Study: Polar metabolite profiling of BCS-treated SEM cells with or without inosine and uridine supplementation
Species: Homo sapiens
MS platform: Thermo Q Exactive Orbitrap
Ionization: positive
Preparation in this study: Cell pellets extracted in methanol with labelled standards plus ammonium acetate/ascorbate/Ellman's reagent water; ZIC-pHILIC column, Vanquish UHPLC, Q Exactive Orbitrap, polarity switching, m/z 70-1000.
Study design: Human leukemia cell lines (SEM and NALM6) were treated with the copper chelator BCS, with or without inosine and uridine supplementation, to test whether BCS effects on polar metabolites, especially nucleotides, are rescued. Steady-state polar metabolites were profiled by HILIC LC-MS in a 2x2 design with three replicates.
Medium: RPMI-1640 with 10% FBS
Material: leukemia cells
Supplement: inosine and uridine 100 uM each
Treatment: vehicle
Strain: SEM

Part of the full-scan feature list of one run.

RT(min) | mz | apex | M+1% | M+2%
7.54 | 150.112 | 2.0e5 | - | -
7.54 | 95.060 | 1.7e5 | - | -
7.54 | 382.078 | 1.2e5 | - | -
7.54 | 233.113 | 1.2e5 | - | -
7.56 | 86.096 | 7.4e5 | - | -
7.56 | 402.132 | 5.4e5 | - | -
7.56 | 204.044 | 3.1e5 | - | -
7.56 | 132.035 | 2.7e5 | - | -
7.56 | 156.077 | 2.6e5 | - | -
7.56 | 132.036 | 2.4e5 | - | -
7.56 | 306.263 | 2.4e5 | - | -
7.56 | 140.034 | 2.2e5 | - | -
7.56 | 178.159 | 2.0e5 | - | -
7.56 | 178.035 | 1.8e5 | - | -
7.56 | 227.103 | 1.8e5 | - | -
7.56 | 79.228 | 1.7e5 | - | -
7.57 | 293.084 | 8.0e5 | - | -
7.57 | 133.074 | 5.7e5 | - | -
7.57 | 71.073 | 4.3e5 | - | -
7.57 | 312.092 | 4.2e5 | - | -
7.57 | 405.208 | 3.2e5 | - | -
7.57 | 204.050 | 2.9e5 | - | -
7.57 | 433.094 | 2.8e5 | - | -
7.57 | 248.040 | 2.6e5 | - | -
7.57 | 166.062 | 2.6e5 | - | -
7.57 | 398.129 | 2.3e5 | - | -
7.57 | 550.062 | 1.9e5 | - | -
7.57 | 79.450 | 1.7e5 | - | -
7.57 | 189.985 | 1.7e5 | - | -
7.57 | 120.044 | 1.6e5 | - | -
7.57 | 343.043 | 1.5e5 | - | -
7.59 | 215.066 | 9.0e5 | - | -
7.59 | 133.063 | 8.6e5 | - | -
7.59 | 361.087 | 6.5e5 | - | -
7.59 | 458.122 | 6.3e5 | - | -
7.59 | 203.055 | 6.1e5 | - | -
7.59 | 231.048 | 4.3e5 | - | -
7.59 | 142.050 | 3.7e5 | - | -
7.59 | 274.091 | 3.1e5 | - | -
7.59 | 411.077 | 2.9e5 | - | -
7.59 | 125.023 | 2.9e5 | - | -
7.59 | 215.055 | 2.9e5 | - | -
7.59 | 221.065 | 2.8e5 | - | -
7.59 | 363.032 | 2.7e5 | - | -
7.59 | 226.092 | 2.6e5 | - | -
7.59 | 505.048 | 2.6e5 | - | -
7.59 | 114.066 | 2.6e5 | - | -
7.59 | 603.065 | 2.4e5 | - | -
7.59 | 155.034 | 2.4e5 | - | -
7.59 | 216.086 | 2.0e5 | - | -
7.59 | 343.153 | 2.0e5 | - | -
7.59 | 164.143 | 1.8e5 | - | -
7.59 | 185.077 | 1.4e5 | - | -
7.59 | 295.066 | 1.4e5 | - | -
7.61 | 707.074 | 7.2e5 | - | -
7.61 | 495.062 | 6.7e5 | - | -
7.61 | 395.046 | 6.1e5 | - | -
7.61 | 243.050 | 5.8e5 | - | -
7.61 | 111.008 | 5.0e5 | - | -
7.61 | 144.029 | 4.9e5 | - | -
7.61 | 337.093 | 4.4e5 | - | -
7.61 | 710.069 | 4.0e5 | - | -
7.61 | 440.060 | 4.0e5 | - | -
7.61 | 162.040 | 3.4e5 | - | -
7.61 | 286.113 | 3.2e5 | - | -
7.61 | 297.134 | 2.3e5 | - | -
7.61 | 238.091 | 2.0e5 | - | -
7.61 | 207.061 | 1.8e5 | - | -
7.61 | 209.154 | 1.8e5 | - | -
7.61 | 306.099 | 1.6e5 | - | -
7.61 | 265.103 | 1.6e5 | - | -
7.61 | 185.045 | 1.6e5 | - | -
7.61 | 79.006 | 1.5e5 | - | -
7.61 | 200.055 | 1.5e5 | - | -
7.63 | 450.047 | 8.3e5 | - | -
7.63 | 147.029 | 8.3e5 | - | -
7.63 | 287.043 | 8.0e5 | - | -
7.63 | 342.102 | 7.5e5 | - | -
7.63 | 84.044 | 7.5e5 | - | -
7.63 | 721.053 | 5.4e5 | - | -
7.63 | 199.060 | 5.3e5 | - | -
7.63 | 375.091 | 5.0e5 | - | -
7.63 | 128.034 | 4.8e5 | - | -
7.63 | 662.059 | 4.2e5 | - | -
7.63 | 134.081 | 4.2e5 | - | -
7.63 | 441.131 | 3.0e5 | - | -
7.63 | 258.060 | 2.8e5 | - | -
7.63 | 162.076 | 2.5e5 | - | -
7.63 | 784.582 | 2.4e5 | - | -
7.63 | 524.161 | 2.3e5 | - | -
7.63 | 189.196 | 2.3e5 | - | -
7.63 | 102.091 | 2.3e5 | - | -
7.63 | 746.568 | 2.3e5 | - | -
7.63 | 656.069 | 2.2e5 | - | -
7.63 | 194.102 | 2.2e5 | - | -
7.63 | 317.047 | 2.2e5 | - | -
7.63 | 208.170 | 2.0e5 | - | -
7.63 | 329.005 | 2.0e5 | - | -
7.63 | 664.056 | 2.0e5 | - | -
7.63 | 111.055 | 1.9e5 | - | -
